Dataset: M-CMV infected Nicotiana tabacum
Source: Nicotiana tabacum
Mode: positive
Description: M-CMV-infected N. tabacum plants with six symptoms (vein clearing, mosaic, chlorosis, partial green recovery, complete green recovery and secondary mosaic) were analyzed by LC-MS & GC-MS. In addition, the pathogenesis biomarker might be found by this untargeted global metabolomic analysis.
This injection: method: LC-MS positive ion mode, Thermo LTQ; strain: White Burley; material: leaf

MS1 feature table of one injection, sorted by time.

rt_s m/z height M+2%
332 850.7 1.6e4 -
332 326.2 1.4e4 -
332 369.5 1.3e4 -
332 859.8 1.2e4 -
332 833.4 1.1e4 -
332 502.5 1.1e4 -
332 370.3 4.1e4 -
332 715.7 2.0e4 -
332 458.6 9.6e3 -
332 414.4 9.4e3 -
333 686.5 2.3e4 -
333 602.4 3.7e4 -
333 747.3 2.4e4 -
333 851.6 1.2e4 -
333 729.8 1.2e4 -
333 582.7 1.1e4 -
333 902.7 1.1e4 -
333 287.7 9.4e3 -
334 785.7 2.2e4 -
334 903.9 1.7e4 -
334 401.4 1.5e4 -
334 419.3 1.4e4 -
334 973.0 1.4e4 -
334 374.7 1.3e4 -
334 351.6 1.2e4 -
334 418.5 9.9e3 -
334 168.3 8.6e3 -
334 160.4 1.4e4 -
334 898.9 1.1e4 -
334 430.6 1.0e4 -
334 470.6 9.6e3 -
334 905.7 2.4e4 -
334 904.7 1.8e4 -
334 923.5 1.4e4 -
334 798.0 1.3e4 -
334 735.7 1.1e4 -
334 143.1 9.0e3 -
335 719.8 2.3e4 -
335 685.7 1.8e4 -
335 567.5 1.7e4 -
335 623.6 1.6e4 -
335 239.2 1.3e4 -
335 801.8 3.8e4 -
335 761.3 3.2e4 -
335 299.3 2.8e4 -
335 716.6 2.8e4 -
335 787.8 2.2e4 -
335 612.1 1.6e4 -
335 469.5 1.1e4 -
335 610.0 1.1e4 -
335 421.9 8.6e3 -
336 845.8 2.6e4 -
336 295.1 2.5e4 -
336 834.5 1.9e4 -
336 611.6 1.8e4 -
336 122.4 1.5e4 -
336 849.7 1.5e4 -
336 200.2 1.4e4 -
336 877.8 1.4e4 -
336 343.4 1.3e4 -
336 605.8 1.3e4 -
336 828.7 1.1e4 -
336 189.1 9.0e3 -
336 759.2 4.5e4 -
336 843.8 2.9e4 -
336 494.0 2.6e4 -
336 889.8 2.0e4 -
336 892.9 1.5e4 -
336 413.4 1.5e4 -
336 868.7 1.4e4 -
336 836.5 1.4e4 -
336 515.6 1.3e4 -
336 880.1 1.3e4 -
336 599.0 1.1e4 -
336 462.1 9.4e3 -
336 928.9 8.6e3 -
336 977.6 8.5e3 -
337 606.5 2.5e4 28
337 315.3 2.3e4 -
337 331.5 2.3e4 -
337 712.4 1.9e4 -
337 918.0 1.6e4 -
337 789.7 1.5e4 -
337 857.8 1.4e4 -
337 762.3 1.4e4 -
337 684.9 1.4e4 -
337 359.6 1.3e4 -
337 931.5 1.3e4 -
337 670.6 1.1e4 -
337 173.1 1.0e4 -
337 860.1 9.6e3 -
337 286.4 9.5e3 -
337 693.8 9.2e3 -
337 308.1 5.2e4 -
337 863.8 4.1e4 -
337 865.7 3.8e4 -
337 291.2 2.8e4 -
337 628.0 2.6e4 -
337 313.4 2.5e4 -
337 858.3 2.0e4 -
337 629.0 1.9e4 -
337 629.9 1.4e4 -
337 390.6 1.4e4 -
337 851.0 1.2e4 -
337 193.1 1.1e4 -
337 725.8 1.1e4 -
337 512.6 9.6e3 -
337 399.5 9.4e3 -
337 913.9 9.4e3 -
337 684.6 9.1e3 -
338 518.6 5.0e4 -
338 907.0 4.3e4 -
338 895.8 3.8e4 -
338 346.3 3.7e4 -
338 380.3 2.9e4 -
338 294.9 2.1e4 -
338 424.5 2.1e4 -
338 860.5 2.0e4 -
338 429.6 1.8e4 -
338 832.8 1.7e4 -
338 468.5 1.7e4 -
338 986.4 1.5e4 -
338 883.7 1.4e4 -
338 789.9 1.3e4 -
338 568.6 1.3e4 -
338 945.1 1.1e4 -
338 983.5 1.1e4 -
338 985.6 1.0e4 -
338 812.7 9.7e3 -
338 818.5 9.5e3 -
338 948.8 9.4e3 -
338 551.6 8.5e3 -
338 888.8 5.0e4 -
338 292.3 4.7e4 -
338 377.4 4.5e4 -
338 829.9 3.6e4 -
338 336.4 3.1e4 -
338 297.3 1.9e4 -
338 924.9 1.4e4 -
338 476.6 1.3e4 -
338 341.5 1.3e4 -
338 825.8 1.2e4 -
338 495.8 1.1e4 -
338 920.6 9.8e3 -
338 345.5 9.5e3 -
338 801.8 4.3e4 -
338 991.7 3.6e4 -
338 330.3 2.8e4 -
339 726.5 3.1e4 -
339 990.0 2.3e4 -
339 796.4 2.0e4 -
339 800.8 1.1e4 -
339 935.3 8.5e3 -
339 270.4 1.9e4 -
340 427.4 3.7e4 -
340 936.9 1.8e4 -
340 291.2 1.4e4 -
340 935.8 1.0e4 -
340 443.6 3.2e4 -
340 738.5 2.2e4 -
340 449.6 2.0e4 -
340 272.3 1.8e4 -
340 519.1 8.9e3 -
341 933.9 2.3e4 -
341 334.3 2.1e4 -
341 335.4 1.2e4 -
341 339.4 1.0e4 -
341 748.8 9.9e3 -
341 875.8 2.1e4 -
341 759.7 1.9e4 -
341 906.3 1.6e4 -
341 793.7 1.5e4 -
341 753.8 1.4e4 -
341 105.0 1.2e4 -
341 859.8 1.1e4 -
341 803.1 1.1e4 -
341 862.0 8.8e3 -
341 413.4 2.7e4 -
341 757.8 2.3e4 -
341 349.5 1.9e4 -
341 793.5 1.7e4 -
341 897.9 1.6e4 -
341 323.5 1.5e4 -
341 417.7 1.3e4 -
341 864.2 1.1e4 -
341 655.9 9.7e3 -
341 850.8 9.5e3 -
341 462.4 8.5e3 -
342 909.8 5.0e4 -
342 792.6 1.8e4 -
342 584.6 1.4e4 -
342 239.3 1.2e4 -
342 179.4 1.1e4 -
342 892.2 1.1e4 -
342 431.1 9.4e3 -
342 115.0 9.1e3 -
342 939.6 8.9e3 -
342 883.4 8.5e3 -
342 300.6 3.0e4 -
342 322.5 1.8e4 -
342 381.5 1.7e4 -
342 771.8 1.4e4 -
342 669.7 1.2e4 -
342 652.0 8.5e3 -
343 857.8 1.2e4 -
343 371.4 8.8e3 -
343 983.9 8.8e3 -
343 305.4 4.8e4 -
343 910.7 4.5e4 -
343 600.7 4.3e4 -
343 906.9 2.5e4 -
343 823.8 2.2e4 -
343 623.6 2.1e4 -
343 806.9 1.9e4 -
343 993.9 1.3e4 -
343 815.9 1.2e4 -
343 929.5 1.2e4 -
343 782.1 1.1e4 -
343 341.3 1.1e4 -
343 690.5 1.0e4 -
343 776.2 8.8e3 -
344 357.5 5.0e4 -
344 772.2 5.0e4 -
344 824.6 3.5e4 25
344 835.2 2.5e4 -
344 769.8 1.6e4 -
344 611.4 1.6e4 -
344 654.8 1.5e4 -
344 952.9 1.4e4 -
344 754.7 1.3e4 -
344 288.3 1.2e4 -
344 950.6 1.2e4 -
344 707.9 9.9e3 -
344 383.6 9.8e3 -
344 740.5 9.7e3 -
344 747.8 9.4e3 -
344 691.8 8.6e3 -
344 271.3 5.3e4 -
344 832.3 4.4e4 -
344 745.8 2.1e4 -
344 317.3 2.1e4 -
344 803.9 2.0e4 -
344 838.8 1.7e4 -
344 817.9 1.5e4 -
344 334.3 1.3e4 -
344 943.7 1.1e4 -
344 915.2 1.0e4 -
344 158.2 1.0e4 -
344 956.2 9.9e3 -
344 691.4 9.8e3 -
344 724.8 8.7e3 -
344 881.1 2.2e4 -
344 688.3 1.6e4 -
344 885.1 1.6e4 -
344 761.7 1.2e4 -
344 774.7 1.1e4 -
344 741.5 9.5e3 -
344 155.1 8.6e3 -
345 975.8 4.0e4 -
345 129.0 1.4e4 -
345 947.8 2.3e4 -
345 609.4 1.5e4 -
345 619.2 1.3e4 -
345 969.9 1.1e4 -
346 833.2 4.0e4 -
346 568.6 3.4e4 -
346 835.4 2.7e4 -
346 906.5 2.3e4 -
346 831.6 2.0e4 -
346 921.0 1.9e4 -
346 817.6 1.8e4 -
346 865.1 1.8e4 -
346 851.4 1.7e4 -
346 617.8 1.6e4 -
346 616.4 1.4e4 -
346 988.7 1.1e4 -
346 830.3 1.0e4 -
346 448.4 1.0e4 -
346 225.3 1.0e4 -
346 253.2 9.3e3 -
346 613.7 3.9e4 -
346 979.9 3.9e4 -
346 612.5 3.6e4 -
346 882.2 3.4e4 -
346 227.1 2.8e4 -
346 687.3 2.5e4 -
346 489.3 1.9e4 -
346 447.5 1.8e4 -
346 878.8 1.7e4 -
346 947.1 1.6e4 -
346 537.2 1.4e4 -
346 703.7 1.3e4 -
346 899.8 1.2e4 -
346 390.6 1.1e4 -
346 467.4 1.1e4 -
346 948.9 3.2e4 -
346 766.2 2.8e4 -
346 826.1 1.9e4 -
346 863.9 1.9e4 -
346 583.7 1.8e4 -
346 867.7 1.7e4 -
346 392.3 1.5e4 -
346 310.3 1.5e4 -
346 845.8 1.4e4 -
346 750.9 1.3e4 -
346 431.0 1.3e4 -
346 978.7 1.2e4 -
346 946.0 1.2e4 -
346 679.7 1.2e4 -
346 677.8 9.9e3 -
346 794.9 9.5e3 -
346 415.5 9.3e3 -
347 488.9 4.9e4 -
347 948.3 4.6e4 -
347 834.2 4.4e4 -
347 599.5 4.0e4 -
347 615.5 3.7e4 -
347 619.8 2.6e4 -
347 879.8 2.4e4 -
347 862.9 2.1e4 -
347 770.6 2.1e4 -
347 946.6 1.9e4 -
347 890.8 1.8e4 -
347 369.4 1.7e4 -
347 845.2 1.7e4 -
347 746.7 1.5e4 -
347 399.4 1.5e4 -
347 922.0 1.5e4 -
347 104.1 1.5e4 -
347 854.0 1.5e4 -
347 998.0 1.5e4 -
347 490.3 1.4e4 -
347 666.1 1.4e4 -
347 924.6 1.4e4 -
347 569.6 1.3e4 -
347 819.8 1.3e4 -
347 607.4 1.3e4 -
347 810.6 1.2e4 -
347 967.8 1.2e4 -
347 417.5 1.2e4 -
347 639.6 1.2e4 -
347 183.2 1.0e4 -
347 191.2 1.0e4 -
347 441.4 1.0e4 -
347 794.1 9.5e3 -
347 841.7 9.5e3 -
347 479.0 8.7e3 -
347 92.9 2.9e4 -
347 822.0 2.0e4 -
347 952.2 1.9e4 -
347 850.4 1.8e4 -
347 164.2 1.8e4 -
347 400.4 1.8e4 -
347 157.1 1.8e4 -
347 836.4 1.8e4 -
347 892.2 1.7e4 -
347 918.7 1.7e4 -
347 101.1 1.6e4 -
347 270.4 1.5e4 -
347 807.9 1.5e4 -
347 923.2 1.5e4 -
347 605.6 1.4e4 -
347 296.1 1.4e4 -
347 589.6 1.2e4 -
347 580.9 1.2e4 -
347 931.0 1.2e4 -
347 323.2 1.1e4 -
347 692.4 1.1e4 -
347 316.3 1.1e4 -
347 393.4 1.1e4 -
347 579.8 1.1e4 -
347 742.7 9.9e3 -
347 852.3 9.9e3 -
347 187.1 9.6e3 -
347 672.0 8.5e3 -
348 309.3 2.2e4 -
348 982.0 1.8e4 -
348 294.7 1.7e4 -
348 977.6 1.6e4 -
348 287.3 1.6e4 -
348 796.7 1.6e4 -
348 202.2 1.5e4 -
348 756.4 1.5e4 -
348 706.9 1.4e4 -
348 624.7 1.4e4 -
348 883.9 1.3e4 -
348 760.3 1.3e4 -
348 670.6 1.2e4 -
348 968.5 1.1e4 -
348 838.4 1.1e4 -
348 229.3 1.1e4 -
348 913.9 1.0e4 -
348 288.4 9.9e3 -
348 338.4 9.7e3 -
348 136.1 9.7e3 -
348 172.2 8.8e3 -
348 90.9 4.2e4 -
348 798.7 3.9e4 -
348 973.8 3.3e4 -
348 408.4 2.2e4 -
